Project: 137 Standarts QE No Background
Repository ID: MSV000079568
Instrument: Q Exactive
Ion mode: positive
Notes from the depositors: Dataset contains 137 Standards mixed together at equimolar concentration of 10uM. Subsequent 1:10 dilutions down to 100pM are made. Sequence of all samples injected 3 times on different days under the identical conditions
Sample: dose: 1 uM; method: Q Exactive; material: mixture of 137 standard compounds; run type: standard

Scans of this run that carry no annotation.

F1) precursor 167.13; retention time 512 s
125.0824 100
167.1293 59
150.1026 35
109.0765 21
124.0870 19
125.0907 13
111.0920 12
126.1029 11
98.0718 10
149.0234 9
85.0769 7
83.0609 5
97.0766 4
84.0814 4

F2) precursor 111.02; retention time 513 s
88.0048 100
97.0100 32
78.9996 4
94.0656 4
84.0815 3
83.0608 3
87.0047 2
96.0687 2
96.0560 2
98.9616 2

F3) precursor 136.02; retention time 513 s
136.0217 100
95.0609 8
109.0765 6
96.0687 5
119.0605 2

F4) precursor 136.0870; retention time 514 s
136.0869 100
95.0609 41
109.0765 28
96.0687 20
93.0452 3
109.0111 2
83.0608 2
94.0658 2
108.0555 2

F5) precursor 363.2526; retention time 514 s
149.0235 100
251.1260 36
363.2498 21
139.0000 15
128.8289 3

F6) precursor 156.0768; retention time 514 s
110.0716 100
98.0480 29
139.0744 24
114.0662 10
97.0769 8
139.1233 8
113.9643 5
115.1062 4
98.0970 4
139.0849 3
113.0713 3
156.0765 3
114.1028 2
113.1073 2

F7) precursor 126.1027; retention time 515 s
126.1027 100
109.0763 46
85.0766 26
86.0844 11
82.0657 9
84.0562 8
83.0610 7
84.0814 5
99.0921 5
96.0814 4
98.0718 3
81.0452 3
97.0766 2
84.0687 2

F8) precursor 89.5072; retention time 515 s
87.0046 100
77.9994 28

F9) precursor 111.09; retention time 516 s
111.0920 100
88.0048 59
97.0100 21
94.0655 4
78.9995 2
84.0814 2
83.0610 2
96.0563 1
96.0688 1

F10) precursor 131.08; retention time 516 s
88.0048 100
85.0766 47
97.0100 29
115.9644 21
87.0048 13
89.9404 5
78.9996 4
98.0478 4
77.9994 4
121.9659 3
99.0560 2
117.0197 2

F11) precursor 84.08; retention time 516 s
84.0450 100
84.0643 22
84.0563 19
84.0813 3

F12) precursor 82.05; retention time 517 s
82.0532 100
82.0657 95
82.0487 44
81.0454 28
82.0212 3

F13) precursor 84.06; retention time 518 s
84.0450 100
84.0643 28
84.0563 22
84.0813 6

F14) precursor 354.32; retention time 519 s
131.0888 100
117.0733 92
95.0164 90
77.0060 63
75.0268 58
93.0371 45
79.0215 37
147.0836 27
313.2928 25
135.0838 20
121.0682 17
331.3030 17
107.0528 16
99.0628 13

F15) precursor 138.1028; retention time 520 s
138.1026 100
97.0765 32
121.0763 24
95.0608 17
114.9592 8
83.0610 7
111.0921 7
80.0501 7
96.0561 7
94.0657 6
82.0658 6
98.0842 5
96.0813 2
97.0401 2

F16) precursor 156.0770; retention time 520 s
110.0717 100
139.0741 22
98.0479 19
114.0665 8
98.0968 8
139.1227 4
156.0772 4
113.9639 3
113.1081 3
113.0713 3
97.0766 3
112.0878 2
115.1062 2
111.0918 2

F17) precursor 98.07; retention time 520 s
98.0718 100
87.0046 26
81.0453 16
77.9993 6
90.9482 4
96.0101 1
86.0073 1

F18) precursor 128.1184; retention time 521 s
111.0921 100
85.0766 35
128.1184 18
86.0606 5
85.0402 3
84.0563 3
86.0718 2
84.0812 2
94.0656 1
100.0875 1
83.0611 1
110.0716 1
111.0556 1

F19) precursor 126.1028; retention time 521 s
126.1028 100
109.0764 44
85.0766 29
84.0563 10
86.0844 10
82.0658 9
83.0610 8
84.0814 6
96.0813 6
99.0920 5
98.0720 3
84.0689 2
81.0454 2
85.0401 2

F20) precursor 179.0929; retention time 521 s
137.0823 100
179.0927 20
95.0609 18
136.0872 5
161.0822 5
110.0715 5
138.1031 5
162.1030 3
120.0559 3
97.0403 2
121.0764 1
97.0766 1
96.0561 1
111.0921 1

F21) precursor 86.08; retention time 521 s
86.0799 100
86.0607 97
86.0845 60
86.0437 44
86.0970 43
85.0767 22
86.0736 15
86.0372 13
84.8857 3

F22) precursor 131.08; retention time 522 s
85.0766 100
88.0048 93
97.0100 44
115.9646 19
87.0047 17
98.0480 13
89.9409 9
131.0820 5
107.9508 4
114.0915 4
113.9635 4
77.9994 2

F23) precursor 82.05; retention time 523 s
82.0532 100
82.0487 48
80.0503 3
77.8857 2

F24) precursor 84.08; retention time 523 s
84.0450 100
84.0644 30
84.0564 29
84.0814 7
83.0608 1

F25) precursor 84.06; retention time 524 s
84.0450 100
84.0644 35
84.0564 30
84.0814 6
83.0611 1

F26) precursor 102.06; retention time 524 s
84.0813 100
84.0534 31
84.0454 29

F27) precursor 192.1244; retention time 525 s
192.1244 100
151.0979 43
110.0718 30
175.0981 20
150.1029 20
149.0828 19
109.0766 18
112.0873 18
111.0798 13
134.0717 13
152.1060 12
138.1028 12
124.0872 7
81.0454 5

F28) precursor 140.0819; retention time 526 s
98.0718 100
122.0716 46
140.0818 41
99.0559 18
116.9723 11
97.0766 11
123.0921 10
99.0921 8
82.0657 6
123.0555 4
95.0611 4
81.0453 4
111.0920 3
83.0247 3

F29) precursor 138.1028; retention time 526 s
138.1026 100
97.0766 32
121.0763 25
95.0608 20
83.0611 9
111.0921 8
96.0561 7
80.0501 7
96.0812 5
94.0657 5
97.0401 4
98.0844 4
120.0559 4
110.0717 4

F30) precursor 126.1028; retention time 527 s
126.1028 100
109.0765 44
85.0767 30
84.0563 13
86.0845 11
82.0657 11
83.0610 8
84.0814 6
96.0813 6
99.0922 4
81.0455 3
98.0718 3
112.0636 3
111.0558 3

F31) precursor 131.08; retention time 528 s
85.0766 100
88.0047 39
97.0101 13
98.0480 12
89.9402 10
107.9509 6
115.9646 5

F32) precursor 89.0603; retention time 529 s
87.0046 100
77.9993 24

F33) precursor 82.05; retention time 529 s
82.0532 100
82.0657 93
82.0487 65
81.0455 37

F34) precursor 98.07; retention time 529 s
98.0718 100
81.0453 18
87.0046 12
96.0099 1
83.0612 1
79.0546 1

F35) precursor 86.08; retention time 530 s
86.0799 100
81.1123 2
79.0530 2

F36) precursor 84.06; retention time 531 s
84.0451 100
84.0563 45
84.0644 40
84.0814 8
83.0610 1

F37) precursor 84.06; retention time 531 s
84.0450 100
84.0563 48
84.0644 42
84.0813 9
83.0605 1

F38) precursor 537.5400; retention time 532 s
282.2791 100
281.2950 22
299.3058 15

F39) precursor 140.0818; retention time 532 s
98.0718 100
140.0820 50
122.0716 46
99.0559 17
116.9722 16
97.0765 12
123.0921 10
99.0923 9
123.0555 7
82.0657 5
81.0453 5
95.0609 3
111.0920 3
112.0872 3

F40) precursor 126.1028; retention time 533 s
126.1028 100
109.0764 48
85.0767 31
84.0563 12
86.0844 12
82.0658 9
83.0610 6
96.0813 5
84.0813 5
99.0923 5
81.0454 3
98.0718 3
84.0688 3
97.0764 2

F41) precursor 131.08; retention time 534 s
85.0766 100
88.0048 54
97.0104 19
98.0480 15
115.9644 11
89.9407 10
131.0820 6
107.9510 6
87.0045 3
87.0561 3
85.0402 3
90.0553 2
78.9995 2

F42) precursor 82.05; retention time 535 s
82.0533 100
82.0658 84
82.0487 66
81.0452 45
82.0423 16

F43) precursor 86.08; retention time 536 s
86.0799 100
86.0845 97
86.0607 84
86.0436 66
86.0970 31
85.0767 27
86.0735 17
86.0373 12

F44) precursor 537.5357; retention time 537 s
282.2792 100
281.2952 22
299.3058 14

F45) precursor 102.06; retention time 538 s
84.0814 100
91.0011 63
84.0525 37

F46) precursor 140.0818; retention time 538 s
98.0718 100
140.0819 52
122.0715 51
116.9723 26
99.0558 26
123.0919 13
97.0765 12
99.0923 8
123.0553 6
82.0657 6
81.0455 5
111.0921 4
98.9619 3
95.0610 3

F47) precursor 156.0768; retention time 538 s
110.0717 100
139.0743 28
98.0480 22
114.0665 11
97.0766 6
98.0968 5
112.0873 3
139.1228 3
156.0770 2
85.0401 2
111.0918 2
85.0766 2
113.1081 2
86.0607 2

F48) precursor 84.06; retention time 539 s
84.0450 100
84.0563 68
84.0643 44
84.0814 12

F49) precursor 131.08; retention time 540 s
88.0048 100
85.0767 65
97.0100 37
115.9648 19
98.0480 10
107.9509 9
89.9406 9
78.9995 5
116.9723 3
120.9403 2

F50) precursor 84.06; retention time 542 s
84.0450 100
84.0563 76
84.0644 46
84.0813 12

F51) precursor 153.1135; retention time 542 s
112.0873 100
153.1136 74
136.0870 33
111.0920 24
110.0717 20
95.0609 16
85.0766 12
111.0801 8
109.0764 6
97.0654 6
135.1169 4
126.1027 4
109.1016 4
107.0860 3

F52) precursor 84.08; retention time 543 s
84.0813 100
81.0953 8

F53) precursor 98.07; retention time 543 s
98.0718 100
81.0454 19
87.0046 11
81.0534 4
77.9994 3
96.0098 1
81.0704 1
83.0607 1
90.9484 1
77.8792 1

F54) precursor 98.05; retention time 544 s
98.0480 100
81.0454 79
87.0046 27
77.9992 5
90.9484 3

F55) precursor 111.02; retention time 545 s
88.0048 100
97.0100 35
94.0657 9
78.9995 6
96.0686 4
84.0813 4
96.0563 4
83.0611 3

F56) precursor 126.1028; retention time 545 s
126.1028 100
109.0765 48
85.0767 36
84.0563 21
86.0845 18
82.0657 9
83.0609 8
84.0814 6
96.0814 5
99.0923 5
98.0717 3
85.0403 2
81.0453 2
97.0766 1

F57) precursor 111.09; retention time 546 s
111.0921 100
88.0048 25
97.0100 9
94.0657 3
96.0689 2
96.0561 1
78.9995 1
84.0815 1
83.0610 1
82.0658 1

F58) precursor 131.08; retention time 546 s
88.0048 100
85.0766 96
97.0101 29
115.9645 17
98.0481 13
89.9407 12
78.9996 5
107.9509 3

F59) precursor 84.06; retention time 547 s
84.0451 100
84.0563 74
84.0644 52
84.0814 13
83.0613 1

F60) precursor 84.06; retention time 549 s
84.0450 100
84.0563 95
84.0644 60
84.0813 17
83.0611 1

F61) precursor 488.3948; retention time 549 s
127.1120 100
327.2530 99
109.1016 16
447.3495 2
201.1490 1

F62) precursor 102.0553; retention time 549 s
84.0815 100
102.0558 89
84.0533 67

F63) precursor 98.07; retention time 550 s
98.0719 100
81.0454 16
87.0047 8
81.0533 3
77.9995 1
77.0065 1
88.8617 1

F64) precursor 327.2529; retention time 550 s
127.1120 100
109.1016 40
327.2532 16
83.0862 2

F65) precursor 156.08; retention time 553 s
110.0717 100
98.0480 44
139.0742 43
114.0665 14
139.1232 7
111.0920 3
156.0768 3
97.0764 3
98.0970 2
113.1075 2
85.0404 2
123.0798 2
84.0564 2
113.0717 1

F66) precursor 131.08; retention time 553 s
88.0048 100
85.0766 69
97.0100 37
115.9642 17
98.0481 12
89.9404 8
78.9996 3
107.9510 2

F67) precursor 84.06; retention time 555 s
84.0450 100
84.0563 98
84.0644 47
84.0814 15
83.0610 1

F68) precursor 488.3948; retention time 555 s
327.2529 100
127.1120 88
109.1016 16
447.3459 2
201.1494 1

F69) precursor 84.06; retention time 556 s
84.0450 100
84.0563 98
84.0644 64
84.0814 18
83.0611 1

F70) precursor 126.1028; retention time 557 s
126.1028 100
109.0764 50
85.0766 35
84.0562 20
86.0845 19
82.0657 9
84.0813 8
83.0611 7
99.0922 5
96.0813 3
97.0765 3
98.0715 2
81.0454 1
111.0798 1

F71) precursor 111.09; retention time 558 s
111.0921 100
88.0048 26
97.0100 11
94.0657 4
96.0560 1
96.0686 1
83.0609 1
82.0659 1
93.0707 1
84.0815 1

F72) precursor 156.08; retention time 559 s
110.0717 100
98.0480 31
139.0743 30
114.0667 9
97.0764 3
156.0768 3
98.0969 2
111.0919 2
138.1027 2
114.9595 2
123.0789 1
139.1234 1
112.0881 1
85.0404 1

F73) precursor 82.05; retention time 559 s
82.0658 100
82.0532 78
82.0485 53
81.0453 33

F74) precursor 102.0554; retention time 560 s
84.0815 100
84.0532 72

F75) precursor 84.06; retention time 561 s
84.0563 100
75.0470 1

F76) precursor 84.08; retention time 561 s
84.0451 100
84.0563 92
84.0644 43
84.0814 12
83.0611 1

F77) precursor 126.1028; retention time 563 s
126.1028 100
109.0764 44
85.0766 42
84.0563 20
86.0845 18
82.0658 9
84.0814 6
83.0610 6
99.0922 4
96.0814 4
97.0764 3
98.0718 3
85.0402 2
112.0636 2

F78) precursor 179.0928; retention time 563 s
137.0824 100
179.0929 18
95.0609 17
120.0558 4
161.0824 3
138.1024 3
162.1028 3
110.0718 2
96.0562 1
136.0873 1
97.0765 1

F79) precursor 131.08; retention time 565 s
85.0766 100
88.0049 90
97.0101 31
115.9647 25
98.0481 19
89.9409 4
78.9996 4
121.9667 4

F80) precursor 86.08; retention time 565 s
86.0846 100
86.0799 72
86.0607 41
86.0436 40
85.0766 21
86.0969 15
86.0375 6

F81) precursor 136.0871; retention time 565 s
136.0871 100
95.0610 41
109.0765 30
96.0687 20
119.0607 5
107.0608 2
83.0610 2
121.0641 1
108.0885 1
81.0452 1
82.0655 1

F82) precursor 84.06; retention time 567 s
84.0451 100
84.0563 92
84.0644 47
84.0814 17

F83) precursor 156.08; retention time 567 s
110.0717 100
139.0742 22
98.0479 21
114.0666 8
97.0766 8
156.0770 5
98.0970 5
111.0923 2
112.0874 2
139.1227 2
122.0708 2
85.0403 1
112.0504 1
102.9506 1

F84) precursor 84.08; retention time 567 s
84.0813 100
75.0370 4

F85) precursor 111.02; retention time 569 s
88.0048 100
97.0100 32
94.0657 15
96.0688 8
96.0561 6
78.9996 6
83.0610 5
84.0814 4
82.0658 4

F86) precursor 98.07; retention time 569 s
98.0719 100
81.0454 18
87.0046 8
81.0534 3
77.9995 2
74.9986 1

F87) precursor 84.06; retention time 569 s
84.0450 100
84.0562 96
84.0641 55
84.0814 16
83.0609 1

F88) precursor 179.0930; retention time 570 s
137.0823 100
179.0929 18
95.0610 17
120.0556 3
161.0835 3
162.1025 3
138.1026 2
110.0719 2
136.0872 2
97.0765 2
96.0562 1
97.0402 1

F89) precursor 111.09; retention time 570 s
111.0920 100
88.0048 31
97.0100 11
94.0656 3
96.0560 1
78.9996 1
96.0688 1
83.0609 1
84.0814 1
93.0706 1

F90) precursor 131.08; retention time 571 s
88.0048 100
85.0767 67
97.0103 24
115.9645 22
98.0479 16
87.0044 5
131.0821 3
113.9640 3
98.0840 3
85.0399 2
78.0465 2

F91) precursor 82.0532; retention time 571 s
82.0533 100
82.0658 91
82.0487 69
81.0454 44
